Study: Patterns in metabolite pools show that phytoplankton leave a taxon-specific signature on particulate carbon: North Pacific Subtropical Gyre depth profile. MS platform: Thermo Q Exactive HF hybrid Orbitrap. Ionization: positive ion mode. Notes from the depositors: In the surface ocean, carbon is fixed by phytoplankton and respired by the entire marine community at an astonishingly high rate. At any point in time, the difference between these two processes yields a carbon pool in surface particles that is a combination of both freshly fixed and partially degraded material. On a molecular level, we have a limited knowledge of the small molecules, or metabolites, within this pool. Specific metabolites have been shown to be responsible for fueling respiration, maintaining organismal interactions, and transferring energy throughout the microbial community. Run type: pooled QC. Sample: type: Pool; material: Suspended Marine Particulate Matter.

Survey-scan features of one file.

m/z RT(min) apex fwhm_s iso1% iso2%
169.067 1.41 2.4e4 6 - -
237.087 1.41 2.3e4 2 - -
345.202 1.41 5.5e4 5 - -
105.070 1.41 2.9e4 138 - -
171.044 1.41 2.2e4 2 - -
247.949 1.41 2.1e4 5 - -
279.159 1.42 4.8e4 155 - -
213.284 1.42 4.2e4 18 - -
331.073 1.42 2.2e4 4 - -
124.042 1.42 3.0e5 6 - -
229.658 1.42 3.4e4 2 - -
466.738 1.42 2.6e4 2 - -
137.071 1.42 2.2e4 5 - -
153.102 1.43 4.4e4 5 - -
332.218 1.44 2.8e4 3 - -
298.042 1.44 2.1e4 9 - -
164.082 1.45 2.0e4 2 - -
118.069 1.45 4.6e4 32 - -
144.138 1.45 4.5e4 5 - -
169.097 1.45 2.1e4 8 - -
183.175 1.45 2.1e4 3 - -
119.046 1.45 2.0e4 6 - -
165.091 1.46 2.7e4 121 - -
226.137 1.46 2.3e4 4 - -
246.037 1.47 6.9e4 2 - -
172.590 1.47 2.8e4 2 - -
201.073 1.47 2.3e4 9 - -
237.222 1.47 2.0e4 9 - -
137.133 1.47 2.0e4 3 - -
195.994 1.47 1.9e4 7 - -
230.060 1.47 3.9e4 2 - -
101.097 1.47 2.7e4 27 - -
177.055 1.47 2.5e4 6 - -
173.081 1.47 2.1e4 4 - -
170.081 1.48 3.7e4 5 - -
151.112 1.48 2.8e4 137 - -
204.136 1.48 2.9e4 2 - -
169.067 1.49 2.3e4 4 - -
134.967 1.49 2.0e4 2 - -
248.132 1.50 2.7e4 4 - -
